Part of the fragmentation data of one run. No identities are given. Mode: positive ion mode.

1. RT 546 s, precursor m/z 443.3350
443.3333 ... 100; 441.3180 ... 12; 441.2431 ... 3; 326.3398 ... 3; 255.1218 ... 3; 237.1099 ... 4; 197.0816 ... 4; 195.1005 ... 4; 193.0828 ... 4; 133.0605 ... 3; 130.0494 ... 3; 123.0409 ... 5; 121.0613 ... 3; 81.0724 ... 3

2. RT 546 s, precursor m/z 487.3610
487.3626 ... 100; 485.3481 ... 10; 267.1048 ... 3; 237.1440 ... 3; 209.0778 ... 5; 181.0836 ... 5; 178.0695 ... 3; 159.0769 ... 4; 139.0721 ... 4; 135.1187 ... 3; 123.0860 ... 3; 123.0411 ... 6

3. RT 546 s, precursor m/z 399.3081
399.3081 ... 100; 209.0786 ... 12; 207.0973 ... 4; 179.1099 ... 4; 153.0961 ... 5; 144.0820 ... 12; 109.0995 ... 5; 107.0855 ... 4

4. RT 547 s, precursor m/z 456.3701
311.1382 ... 6; 291.0812 ... 7; 237.1106 ... 7; 209.0793 ... 8; 197.0796 ... 6; 148.0591 ... 79; 137.0568 ... 7; 130.0504 ... 100; 123.0812 ... 10; 123.0403 ... 16; 121.1017 ... 7; 109.1010 ... 5; 102.0559 ... 7; 84.0452 ... 10

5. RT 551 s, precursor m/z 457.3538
457.3510 ... 100; 455.3293 ... 3; 455.2299 ... 3; 237.1122 ... 5; 213.1115 ... 3; 211.0979 ... 4; 209.0781 ... 7; 195.0983 ... 4; 193.0852 ... 5; 179.1092 ... 4; 148.0598 ... 9; 130.0501 ... 18; 123.0408 ... 9; 121.0620 ... 4

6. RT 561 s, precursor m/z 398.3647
253.1034 ... 62; 211.0933 ... 100; 209.0833 ... 70; 207.0991 ... 42; 183.0637 ... 40; 181.0807 ... 57; 163.0721 ... 43; 137.0950 ... 48; 123.0814 ... 42; 123.0403 ... 57; 122.0332 ... 43; 86.0596 ... 72

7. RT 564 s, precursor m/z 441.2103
439.2374 ... 28; 267.1171 ... 31; 255.1179 ... 39; 251.1277 ... 40; 237.1151 ... 52; 209.0792 ... 71; 193.0813 ... 50; 183.0658 ... 27; 181.0840 ... 70; 165.0512 ... 64; 164.0800 ... 35; 137.0562 ... 68; 123.0416 ... 100; 121.0631 ... 39

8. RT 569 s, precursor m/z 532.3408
532.3386 ... 100; 469.3445 ... 26; 468.3462 ... 87; 424.3495 ... 37; 212.0548 ... 80; 197.0787 ... 16; 195.0303 ... 66; 194.0437 ... 35; 174.0135 ... 15; 166.0498 ... 48; 161.0061 ... 31; 139.0385 ... 76; 123.0409 ... 15; 117.9863 ... 17

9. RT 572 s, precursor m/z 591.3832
589.4291 ... 56; 589.3102 ... 3; 271.0572 ... 3; 270.0619 ... 17; 269.0602 ... 100; 254.0298 ... 3; 253.0423 ... 4; 252.0329 ... 22; 251.0481 ... 3; 224.0566 ... 6; 223.0536 ... 42; 210.0232 ... 4; 206.0278 ... 15; 123.0420 ... 6

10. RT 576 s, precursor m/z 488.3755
486.3536 ... 19; 469.3491 ... 5; 468.3429 ... 24; 426.3842 ... 5; 425.3829 ... 34; 424.3791 ... 100; 410.3398 ... 5; 379.3795 ... 5; 378.3738 ... 11; 348.3601 ... 5; 209.0809 ... 4; 166.0529 ... 66; 149.0272 ... 16; 102.0526 ... 6

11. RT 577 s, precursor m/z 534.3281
532.3907 ... 70; 531.3883 ... 100; 473.3890 ... 4; 253.1440 ... 4; 235.0182 ... 3; 221.1172 ... 5; 212.0059 ... 21; 209.0798 ... 5; 195.0983 ... 4; 194.9782 ... 12; 179.0688 ... 6; 166.0003 ... 7; 137.0556 ... 4; 123.0416 ... 4

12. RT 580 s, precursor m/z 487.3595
487.3601 ... 100; 468.3421 ... 2; 443.3281 ... 9; 442.3273 ... 37; 425.3805 ... 6; 424.3780 ... 19; 424.3188 ... 6; 361.1988 ... 2; 209.0775 ... 2; 197.0769 ... 3; 179.1023 ... 2; 166.0523 ... 11; 149.0271 ... 5; 123.0414 ... 3

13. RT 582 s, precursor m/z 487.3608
487.3597 ... 100; 485.3441 ... 2; 468.3448 ... 2; 444.3323 ... 2; 443.3325 ... 8; 442.3262 ... 35; 425.3857 ... 3; 424.3788 ... 18; 424.3178 ... 6; 378.3709 ... 2; 209.0786 ... 1; 166.0530 ... 9; 149.0271 ... 2; 123.0409 ... 2

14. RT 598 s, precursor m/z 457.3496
457.3491 ... 100; 455.3346 ... 4; 455.2363 ... 4; 295.1524 ... 3; 197.0778 ... 4; 195.0980 ... 4; 183.0625 ... 4; 181.0821 ... 5; 166.0955 ... 3; 165.0516 ... 3; 137.0582 ... 4; 123.0804 ... 3; 123.0414 ... 5; 121.0630 ... 3

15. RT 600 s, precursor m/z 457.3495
457.3496 ... 100; 275.1096 ... 3; 267.1250 ... 2; 255.1196 ... 2; 251.1247 ... 2; 237.1072 ... 4; 209.0763 ... 4; 197.0767 ... 3; 183.0604 ... 2; 181.0853 ... 6; 179.0662 ... 3; 165.0541 ... 2; 137.0563 ... 4; 123.0408 ... 7

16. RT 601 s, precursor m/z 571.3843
571.3845 ... 100; 295.1505 ... 3; 265.1068 ... 2; 253.1068 ... 2; 237.1060 ... 2; 221.1156 ... 2; 209.0804 ... 2; 207.1010 ... 2; 197.0762 ... 3; 195.1021 ... 2; 181.0866 ... 4; 137.0575 ... 2; 123.0408 ... 5; 89.0606 ... 2

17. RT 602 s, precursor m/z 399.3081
399.3087 ... 100; 256.2664 ... 2; 251.1285 ... 2; 237.1089 ... 2; 223.0930 ... 2; 209.0791 ... 8; 205.0822 ... 2; 197.0779 ... 5; 193.0851 ... 3; 165.0544 ... 2; 163.0723 ... 2; 125.0200 ... 2; 123.0405 ... 10

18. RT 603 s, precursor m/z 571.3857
571.3850 ... 100; 295.1530 ... 2; 293.1366 ... 2; 255.1233 ... 2; 253.1047 ... 2; 239.0851 ... 2; 237.1108 ... 2; 195.1009 ... 4; 181.0825 ... 2; 179.1026 ... 2; 179.0708 ... 2; 165.0523 ... 2; 137.0567 ... 2; 123.0430 ... 3

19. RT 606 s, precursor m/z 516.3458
516.3458 ... 100; 459.3526 ... 1; 327.1437 ... 1; 295.1514 ... 1; 255.1227 ... 2; 251.1265 ... 1; 237.1108 ... 3; 235.1280 ... 1; 209.0794 ... 2; 197.0781 ... 1; 181.0810 ... 2; 179.0668 ... 1; 123.0412 ... 3; 121.0635 ... 1

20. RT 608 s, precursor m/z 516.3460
516.3447 ... 100; 514.3689 ... 6; 325.1624 ... 8; 251.1286 ... 6; 237.1093 ... 8; 223.0931 ... 8; 209.0791 ... 14; 193.0822 ... 6; 181.0828 ... 14; 179.0690 ... 6; 177.0862 ... 6; 164.0819 ... 5; 137.0566 ... 12; 123.0404 ... 10

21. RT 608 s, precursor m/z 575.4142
575.4137 ... 100; 573.4865 ... 8; 573.4111 ... 5; 572.4692 ... 2; 572.3956 ... 2; 516.3483 ... 4; 329.1664 ... 2; 237.1097 ... 2; 211.0925 ... 2; 197.0754 ... 2; 195.1015 ... 2; 181.0844 ... 2; 137.0559 ... 2; 123.0399 ... 3

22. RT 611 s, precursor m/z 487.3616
487.3609 ... 100; 485.3779 ... 33; 485.2453 ... 2; 484.3736 ... 55; 424.3780 ... 2; 311.1436 ... 1; 283.1227 ... 2; 209.0784 ... 3; 137.0567 ... 1; 123.0418 ... 3

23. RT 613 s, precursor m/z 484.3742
484.3734 ... 100; 482.3604 ... 2; 295.1507 ... 1; 251.1197 ... 2; 237.1128 ... 2; 209.0790 ... 2; 195.1004 ... 1; 181.0844 ... 3; 179.0663 ... 1; 177.0889 ... 1; 163.0728 ... 2; 137.0558 ... 2; 123.0788 ... 1; 123.0425 ... 3

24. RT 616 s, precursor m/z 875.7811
440.3997 ... 4; 439.3984 ... 29; 438.3946 ... 100; 117.0737 ... 3; 116.0702 ... 41

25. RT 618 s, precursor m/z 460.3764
460.3757 ... 100; 458.3537 ... 6; 457.3497 ... 12; 255.1204 ... 1; 181.0841 ... 1; 179.0672 ... 1; 138.0525 ... 4; 123.0427 ... 1; 121.0629 ... 1

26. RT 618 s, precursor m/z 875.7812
440.4014 ... 4; 439.3979 ... 32; 438.3945 ... 100; 117.0737 ... 2; 116.0701 ... 46

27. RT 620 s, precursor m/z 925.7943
477.4096 ... 17; 476.4084 ... 100; 439.3969 ... 10; 438.3951 ... 31; 166.0868 ... 4; 116.0701 ... 15

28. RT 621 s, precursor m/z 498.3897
498.3900 ... 100; 239.0850 ... 1; 237.1111 ... 2; 223.0930 ... 1; 221.1131 ... 1; 209.0798 ... 1; 195.0993 ... 1; 193.0847 ... 1; 181.0811 ... 3; 177.0910 ... 1; 137.0570 ... 1; 124.0484 ... 1; 123.0416 ... 4; 121.0622 ... 1

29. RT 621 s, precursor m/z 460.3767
460.3777 ... 34; 458.3545 ... 62; 457.3499 ... 100; 269.1351 ... 5; 263.1249 ... 4; 255.1195 ... 4; 239.0849 ... 4; 197.0766 ... 6; 181.0874 ... 4; 132.1000 ... 6; 123.0402 ... 8; 121.0626 ... 4; 87.0986 ... 5; 86.0973 ... 16

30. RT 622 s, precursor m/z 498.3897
498.3904 ... 100; 309.1334 ... 1; 295.1508 ... 1; 251.1255 ... 2; 251.0889 ... 1; 237.1085 ... 2; 235.1334 ... 1; 223.0931 ... 2; 209.0759 ... 1; 197.0761 ... 1; 181.0840 ... 2; 137.0558 ... 1; 123.0409 ... 2; 121.0621 ... 1

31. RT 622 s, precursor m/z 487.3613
487.3613 ... 100; 484.3752 ... 1; 267.1164 ... 1; 223.0960 ... 1; 209.0769 ... 2; 183.0603 ... 1; 179.0667 ... 1; 167.0878 ... 2; 166.0872 ... 12; 163.0753 ... 1; 149.0589 ... 2; 137.0569 ... 1; 123.0413 ... 2; 120.0806 ... 21

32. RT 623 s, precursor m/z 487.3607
487.3604 ... 100; 485.3657 ... 1; 267.1207 ... 1; 237.1095 ... 2; 211.0923 ... 1; 209.0784 ... 2; 197.0812 ... 1; 181.0878 ... 1; 167.0928 ... 1; 166.0869 ... 11; 166.0532 ... 2; 149.0574 ... 1; 123.0406 ... 4; 120.0811 ... 16

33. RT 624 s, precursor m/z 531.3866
531.3866 ... 100; 529.4410 ... 2; 529.3730 ... 3; 529.2600 ... 2; 271.1170 ... 1; 267.1223 ... 2; 255.1236 ... 1; 197.0741 ... 3; 195.0976 ... 2; 183.0643 ... 1; 181.0823 ... 2; 159.0899 ... 1; 137.0592 ... 2; 123.0411 ... 2

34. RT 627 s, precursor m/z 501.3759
501.3766 ... 100; 499.3849 ... 3; 499.2540 ... 3; 498.3884 ... 3; 277.1385 ... 2; 255.1197 ... 3; 251.1254 ... 2; 237.1101 ... 3; 197.0798 ... 2; 181.0825 ... 5; 179.0695 ... 2; 164.0835 ... 2; 137.0566 ... 3; 123.0422 ... 4

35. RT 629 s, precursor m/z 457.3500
457.3500 ... 100; 455.2492 ... 2; 311.1508 ... 2; 267.1224 ... 3; 255.1214 ... 3; 235.1315 ... 3; 209.0769 ... 3; 197.0794 ... 4; 195.0987 ... 2; 183.0609 ... 2; 181.0845 ... 3; 179.0671 ... 3; 137.0590 ... 4; 123.0420 ... 7

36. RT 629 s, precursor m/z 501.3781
501.3770 ... 100; 499.3637 ... 4; 498.3858 ... 3; 251.1303 ... 2; 209.0767 ... 4; 197.0768 ... 3; 195.1004 ... 2; 182.0852 ... 3; 181.0836 ... 6; 179.0687 ... 4; 177.0892 ... 2; 165.0834 ... 2; 137.0564 ... 3; 123.0406 ... 6

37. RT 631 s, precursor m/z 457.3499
457.3504 ... 100; 455.2228 ... 3; 255.1189 ... 2; 253.1374 ... 2; 253.1019 ... 2; 251.1244 ... 3; 237.1130 ... 3; 209.0791 ... 7; 197.0781 ... 3; 193.0850 ... 2; 181.0807 ... 4; 138.0632 ... 3; 137.0581 ... 2; 123.0413 ... 8

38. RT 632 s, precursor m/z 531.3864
531.3867 ... 100; 529.4592 ... 35; 529.3690 ... 3; 528.4469 ... 2; 255.1185 ... 1; 251.1232 ... 1; 211.0944 ... 1; 209.0822 ... 2; 197.0767 ... 2; 193.0829 ... 1; 179.1028 ... 1; 164.0767 ... 1; 137.0561 ... 2; 123.0417 ... 3

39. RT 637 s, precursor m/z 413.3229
413.3239 ... 100; 411.2384 ... 4; 295.1489 ... 3; 283.1168 ... 3; 281.0998 ... 2; 255.1204 ... 3; 253.1082 ... 2; 223.0935 ... 6; 209.0806 ... 4; 193.0820 ... 3; 183.0607 ... 2; 181.0831 ... 7; 179.0633 ... 2; 123.0396 ... 5

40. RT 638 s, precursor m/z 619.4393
619.4386 ... 100; 617.5496 ... 2; 617.4861 ... 2; 617.4190 ... 2; 617.3270 ... 2; 539.9985 ... 3; 477.9907 ... 2; 353.1523 ... 1; 311.1436 ... 1; 235.1345 ... 2; 219.1333 ... 1; 209.0770 ... 2; 197.0823 ... 2; 181.0817 ... 3

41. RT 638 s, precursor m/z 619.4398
619.4391 ... 100; 617.4155 ... 2; 617.3390 ... 2; 616.5036 ... 2; 558.0195 ... 2; 540.0073 ... 5; 333.2030 ... 1; 323.1495 ... 2; 197.0770 ... 2; 195.0658 ... 1; 181.0825 ... 3; 178.0969 ... 1; 137.0573 ... 2; 123.0416 ... 4

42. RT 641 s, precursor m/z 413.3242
413.3225 ... 100; 411.2009 ... 3; 337.1659 ... 3; 283.1145 ... 4; 279.1557 ... 3; 267.1212 ... 6; 265.0970 ... 3; 237.1077 ... 4; 223.0927 ... 7; 209.0749 ... 8; 197.0750 ... 3; 163.0713 ... 5; 137.0585 ... 4; 123.0404 ... 7

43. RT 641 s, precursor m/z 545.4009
545.4016 ... 100; 543.4764 ... 3; 543.4092 ... 5; 543.2715 ... 2; 349.1710 ... 2; 283.1178 ... 2; 239.0876 ... 2; 221.1130 ... 2; 209.0746 ... 3; 197.0773 ... 3; 195.1005 ... 2; 181.0823 ... 3; 177.0895 ... 2; 123.0392 ... 5

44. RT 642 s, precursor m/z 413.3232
413.3238 ... 100; 411.1997 ... 3; 238.1123 ... 2; 225.1098 ... 3; 223.0955 ... 4; 221.1175 ... 2; 209.0794 ... 6; 205.0802 ... 2; 195.0984 ... 2; 193.0832 ... 4; 181.0842 ... 6; 165.0510 ... 2; 137.0557 ... 2; 123.0420 ... 4

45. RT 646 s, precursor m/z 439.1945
437.2174 ... 68; 237.1067 ... 35; 235.1311 ... 31; 225.0733 ... 42; 209.0786 ... 57; 197.0806 ... 44; 193.0824 ... 64; 181.0833 ... 83; 179.0674 ... 41; 163.0704 ... 30; 137.0563 ... 54; 135.0780 ... 30; 123.0410 ... 100; 116.0697 ... 35

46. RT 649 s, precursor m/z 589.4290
589.4285 ... 100; 587.5032 ... 5; 587.4556 ... 3; 329.1557 ... 3; 267.1189 ... 3; 265.1075 ... 2; 255.1187 ... 2; 209.0780 ... 2; 197.0793 ... 3; 195.1036 ... 3; 193.0818 ... 3; 181.0857 ... 3; 137.0582 ... 4; 123.0414 ... 7

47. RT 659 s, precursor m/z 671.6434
671.6425 ... 100; 669.5399 ... 5; 613.5528 ... 5; 341.1642 ... 4; 329.1553 ... 3; 267.1214 ... 4; 255.1175 ... 3; 237.1143 ... 5; 211.0959 ... 3; 209.0804 ... 3; 181.0850 ... 5; 177.0882 ... 4; 137.0580 ... 5; 123.0406 ... 8

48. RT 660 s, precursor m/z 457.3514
457.3511 ... 100; 455.2249 ... 4; 325.1586 ... 2; 255.1210 ... 2; 251.1278 ... 2; 238.1143 ... 2; 237.1101 ... 5; 209.0786 ... 6; 197.0795 ... 2; 183.0622 ... 2; 169.0470 ... 2; 164.0826 ... 2; 137.0578 ... 4; 123.0409 ... 6

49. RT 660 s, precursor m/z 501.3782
501.3770 ... 100; 499.3651 ... 3; 499.2998 ... 2; 311.1461 ... 1; 283.1132 ... 2; 255.1193 ... 3; 239.1242 ... 2; 237.1084 ... 2; 235.1302 ... 2; 223.0905 ... 4; 195.1004 ... 2; 181.0860 ... 4; 179.1054 ... 2; 123.0414 ... 5

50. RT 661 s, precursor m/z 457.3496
457.3506 ... 100; 455.2342 ... 3; 295.1530 ... 2; 271.1188 ... 2; 267.1213 ... 4; 255.1182 ... 3; 253.1056 ... 2; 237.1093 ... 5; 209.0805 ... 3; 197.0809 ... 2; 181.0852 ... 3; 137.0557 ... 3; 123.0422 ... 5; 121.0621 ... 3

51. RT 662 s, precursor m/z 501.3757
501.3763 ... 100; 499.3612 ... 2; 499.3214 ... 1; 499.2522 ... 2; 309.1636 ... 2; 295.1502 ... 2; 255.1182 ... 2; 239.0901 ... 2; 237.1057 ... 4; 209.0786 ... 3; 195.0981 ... 2; 181.0821 ... 3; 137.0564 ... 2; 123.0414 ... 8

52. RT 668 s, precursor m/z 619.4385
619.4381 ... 100; 617.5428 ... 2; 617.4305 ... 3; 617.3596 ... 2; 617.3221 ... 2; 616.5319 ... 3; 540.0050 ... 2; 237.1105 ... 2; 223.0914 ... 2; 221.1159 ... 1; 209.0790 ... 3; 195.1006 ... 2; 181.0832 ... 2; 123.0403 ... 2

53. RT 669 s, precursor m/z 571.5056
571.5036 ... 100; 569.4907 ... 15; 323.1443 ... 6; 267.1196 ... 7; 251.1224 ... 7; 237.1139 ... 11; 211.0922 ... 6; 209.0774 ... 9; 197.0790 ... 8; 195.0991 ... 11; 193.0837 ... 6; 181.0836 ... 14; 137.0567 ... 11; 123.0412 ... 21

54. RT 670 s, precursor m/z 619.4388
619.4380 ... 100; 617.5497 ... 2; 617.4683 ... 2; 617.4229 ... 2; 616.5219 ... 2; 540.0070 ... 2; 329.1581 ... 2; 237.1112 ... 2; 223.0939 ... 2; 209.0796 ... 2; 197.0767 ... 3; 195.0998 ... 3; 181.0816 ... 3; 123.0417 ... 5

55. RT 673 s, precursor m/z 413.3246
413.3246 ... 100; 411.2376 ... 3; 411.1740 ... 2; 255.1230 ... 4; 253.1065 ... 3; 251.0856 ... 2; 237.1123 ... 3; 223.0935 ... 6; 221.1179 ... 3; 217.1049 ... 3; 209.0763 ... 6; 193.0817 ... 2; 123.0804 ... 2; 123.0418 ... 4

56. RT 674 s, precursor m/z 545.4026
545.4034 ... 100; 543.4702 ... 2; 543.4145 ... 3; 543.3125 ... 2; 487.3782 ... 2; 329.1612 ... 2; 255.1227 ... 2; 209.0798 ... 3; 197.0761 ... 4; 195.1028 ... 2; 193.0835 ... 2; 181.0853 ... 2; 179.0667 ... 2; 123.0410 ... 5

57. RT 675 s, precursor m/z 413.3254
413.3246 ... 100; 411.2031 ... 4; 411.1669 ... 2; 339.1413 ... 2; 255.1272 ... 2; 223.0949 ... 4; 221.1204 ... 2; 211.0954 ... 2; 209.0789 ... 6; 193.0847 ... 4; 183.0658 ... 3; 181.0873 ... 2; 165.0857 ... 2; 123.0421 ... 7

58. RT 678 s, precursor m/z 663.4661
663.4661 ... 100; 661.4578 ... 3; 391.1721 ... 3; 365.1562 ... 2; 309.1307 ... 2; 293.1381 ... 2; 277.1082 ... 2; 223.0954 ... 2; 221.1136 ... 3; 209.0783 ... 2; 197.0774 ... 4; 195.1013 ... 2; 193.0830 ... 3; 123.0423 ... 6

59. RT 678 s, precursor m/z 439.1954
439.1971 ... 48; 437.2391 ... 60; 309.1304 ... 48; 293.1339 ... 45; 267.1197 ... 39; 237.1092 ... 73; 209.0807 ... 80; 197.0788 ... 84; 195.1013 ... 82; 193.0862 ... 40; 181.0861 ... 68; 179.0697 ... 43; 137.0570 ... 65; 123.0425 ... 100

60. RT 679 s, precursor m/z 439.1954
437.2128 ... 90; 267.1190 ... 100; 249.1116 ... 51; 237.1116 ... 59; 223.0955 ... 47; 221.1137 ... 52; 209.0805 ... 68; 193.0862 ... 90; 191.0679 ... 50; 181.0838 ... 66; 179.0692 ... 84; 137.0587 ... 67; 123.0409 ... 97; 121.0630 ... 56

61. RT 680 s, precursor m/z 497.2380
495.2499 ... 51; 295.1509 ... 44; 253.1391 ... 39; 251.1243 ... 36; 251.0886 ... 39; 237.1094 ... 82; 209.0790 ... 38; 197.0791 ... 55; 193.0813 ... 35; 181.0841 ... 38; 179.0663 ... 38; 137.0567 ... 67; 123.0423 ... 100; 121.0603 ... 36

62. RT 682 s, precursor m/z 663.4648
663.4655 ... 100; 661.4451 ... 4; 661.3463 ... 3; 595.5001 ... 3; 337.1628 ... 2; 295.1545 ... 3; 294.1480 ... 2; 277.1400 ... 3; 237.1045 ... 2; 197.0780 ... 4; 195.0998 ... 2; 181.0842 ... 4; 137.0599 ... 3; 123.0403 ... 3

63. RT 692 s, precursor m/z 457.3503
457.3494 ... 100; 455.3064 ... 2; 267.1209 ... 2; 239.0872 ... 2; 237.1102 ... 2; 209.0786 ... 3; 193.0820 ... 2; 183.0603 ... 2; 181.0852 ... 2; 179.0651 ... 2; 164.0784 ... 2; 138.0669 ... 2; 137.0584 ... 4; 123.0419 ... 4

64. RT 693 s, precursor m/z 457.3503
457.3505 ... 100; 455.3279 ... 2; 455.2288 ... 2; 267.1157 ... 2; 255.1178 ... 2; 237.1074 ... 2; 223.0979 ... 2; 197.0759 ... 3; 183.0614 ... 3; 182.0873 ... 2; 181.0853 ... 2; 179.0690 ... 2; 137.0520 ... 2; 123.0419 ... 7

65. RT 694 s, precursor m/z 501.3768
501.3762 ... 100; 499.3569 ... 2; 271.1159 ... 2; 255.1205 ... 2; 239.0891 ... 1; 237.1102 ... 3; 209.0795 ... 2; 197.0776 ... 2; 195.0999 ... 3; 181.0841 ... 4; 179.0674 ... 3; 137.0572 ... 2; 123.0407 ... 4; 121.0644 ... 2

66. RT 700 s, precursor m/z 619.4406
619.4399 ... 100; 617.4290 ... 3; 617.3807 ... 1; 617.2903 ... 1; 540.0045 ... 2; 329.1557 ... 1; 311.1430 ... 1; 295.1490 ... 1; 279.1175 ... 1; 237.1103 ... 2; 197.0792 ... 2; 181.0854 ... 1; 137.0571 ... 1; 123.0397 ... 2

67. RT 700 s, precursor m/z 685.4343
685.4341 ... 100; 123.0416 ... 1

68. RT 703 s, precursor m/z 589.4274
589.4274 ... 100; 587.5479 ... 2; 587.4735 ... 3; 587.4185 ... 4; 587.3630 ... 3; 329.1550 ... 4; 255.1184 ... 3; 237.1105 ... 2; 211.0941 ... 3; 197.0768 ... 2; 195.0997 ... 3; 181.0835 ... 3; 179.1083 ... 2; 123.0398 ... 5

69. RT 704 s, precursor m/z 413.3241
413.3242 ... 100; 411.2727 ... 2; 411.1946 ... 4; 325.1674 ... 2; 281.1392 ... 2; 223.0948 ... 3; 209.0783 ... 3; 197.0778 ... 4; 195.0981 ... 4; 183.0602 ... 2; 181.0843 ... 3; 179.0665 ... 3; 135.0785 ... 2; 123.0422 ... 4

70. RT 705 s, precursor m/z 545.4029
545.4028 ... 100; 543.5103 ... 3; 543.4224 ... 1; 543.3661 ... 3; 339.1454 ... 1; 269.1347 ... 1; 255.1232 ... 2; 235.1315 ... 2; 223.0973 ... 1; 209.0770 ... 2; 197.0791 ... 2; 195.0995 ... 4; 181.0839 ... 2; 123.0409 ... 4

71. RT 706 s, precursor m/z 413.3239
413.3242 ... 100; 411.2328 ... 3; 267.1252 ... 4; 255.1233 ... 4; 251.0925 ... 3; 235.1344 ... 3; 223.0916 ... 8; 209.0772 ... 5; 197.0774 ... 3; 193.0831 ... 3; 181.0838 ... 5; 179.0655 ... 4; 163.0717 ... 3; 123.0417 ... 6

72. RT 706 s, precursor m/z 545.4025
545.4037 ... 100; 543.5070 ... 3; 543.3914 ... 2; 543.3402 ... 3; 543.2927 ... 1; 297.1305 ... 1; 253.1110 ... 1; 209.0799 ... 2; 207.1014 ... 2; 197.0761 ... 2; 181.0826 ... 3; 179.0659 ... 1; 125.0226 ... 1; 123.0432 ... 2

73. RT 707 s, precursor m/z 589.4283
589.4285 ... 100; 587.5022 ... 3; 587.4158 ... 3; 587.2925 ... 2; 329.1612 ... 2; 323.1482 ... 2; 253.1051 ... 2; 249.1088 ... 2; 211.0923 ... 3; 197.0757 ... 2; 195.0992 ... 3; 181.0847 ... 3; 137.0557 ... 2; 123.0421 ... 5

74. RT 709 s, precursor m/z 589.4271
589.4288 ... 100; 587.4843 ... 3; 587.4003 ... 3; 587.3170 ... 3; 293.1396 ... 2; 255.1181 ... 3; 223.0908 ... 2; 221.1132 ... 2; 197.0770 ... 3; 195.0993 ... 3; 193.0817 ... 2; 181.0855 ... 3; 123.0411 ... 4; 121.0609 ... 2

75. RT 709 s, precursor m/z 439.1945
439.1895 ... 30; 437.2162 ... 33; 295.1485 ... 36; 267.1218 ... 31; 253.1028 ... 46; 237.1111 ... 67; 235.1306 ... 29; 209.0782 ... 80; 197.0777 ... 45; 193.0836 ... 65; 181.0839 ... 31; 179.0696 ... 35; 123.0407 ... 100; 121.0617 ... 40

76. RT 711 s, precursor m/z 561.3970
561.3970 ... 100; 559.4750 ... 2; 559.3883 ... 4; 559.2963 ... 1; 309.1671 ... 2; 237.1086 ... 2; 235.1307 ... 1; 231.0563 ... 2; 209.0775 ... 2; 197.0780 ... 3; 195.1025 ... 2; 191.0688 ... 2; 137.0571 ... 2; 123.0421 ... 4

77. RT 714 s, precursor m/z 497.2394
495.2876 ... 54; 495.2485 ... 42; 249.1129 ... 44; 237.1112 ... 62; 235.1312 ... 64; 209.0793 ... 76; 207.1013 ... 44; 195.0964 ... 46; 193.0857 ... 78; 191.0687 ... 53; 181.0855 ... 78; 163.0734 ... 79; 137.0573 ... 100; 123.0427 ... 92

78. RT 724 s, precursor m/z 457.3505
457.3501 ... 100; 295.1501 ... 2; 269.1357 ... 3; 267.1206 ... 4; 255.1232 ... 3; 253.1071 ... 2; 237.1118 ... 2; 223.0948 ... 2; 197.0756 ... 3; 181.0841 ... 3; 179.1039 ... 3; 179.0687 ... 2; 137.0565 ... 2; 123.0413 ... 9

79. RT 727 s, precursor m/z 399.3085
399.3095 ... 100; 397.2287 ... 3; 267.1189 ... 2; 265.1080 ... 2; 237.1088 ... 2; 217.1056 ... 3; 209.0723 ... 2; 197.0786 ... 4; 195.1001 ... 2; 193.0859 ... 2; 183.0618 ... 2; 181.0845 ... 3; 165.0524 ... 2; 123.0403 ... 5

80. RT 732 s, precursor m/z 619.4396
619.4384 ... 100; 617.5361 ... 2; 617.4716 ... 3; 617.4100 ... 2; 617.3282 ... 2; 540.0093 ... 3; 329.1566 ... 1; 253.0977 ... 2; 223.0922 ... 1; 209.0778 ... 2; 193.0820 ... 1; 181.0810 ... 2; 179.0745 ... 1; 123.0422 ... 3

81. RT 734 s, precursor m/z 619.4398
619.4396 ... 100; 617.4332 ... 4; 617.3235 ... 3; 540.0076 ... 2; 377.1577 ... 2; 351.1429 ... 2; 323.1484 ... 2; 293.1321 ... 2; 237.1106 ... 2; 223.0946 ... 2; 209.0768 ... 2; 195.0998 ... 3; 193.0819 ... 2; 123.0403 ... 3

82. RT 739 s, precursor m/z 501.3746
501.3783 ... 100; 252.8721 ... 5; 226.9513 ... 40; 184.8888 ... 12; 181.0807 ... 4; 159.9670 ... 4; 158.9640 ... 85; 123.0411 ... 5; 121.0592 ... 4; 90.9770 ... 27

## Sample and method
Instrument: maXis
Preparation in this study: Fatty acids chemically coupled to amines; crude mixtures analysed by LC-MS/MS on a Bruker maXis Q-ToF in positive mode, Kinetex polar C18 column, water/acetonitrile with 0.1% formic acid gradient.
Study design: Crude synthetic mixtures of N-acyl amides, made with fatty acids of different chain lengths and unsaturation, were analysed by LC-MS/MS. The spectra serve as reference standards for reverse metabolomics searches of public datasets. There is no biological comparison.
Method: LC-MS/MS positive mode, maXis Q-ToF
Material: synthetic N-acyl amide mixture from C22:0 fatty acid
Run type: standard
Project: Synthetic mixtures of acyl amides
MassIVE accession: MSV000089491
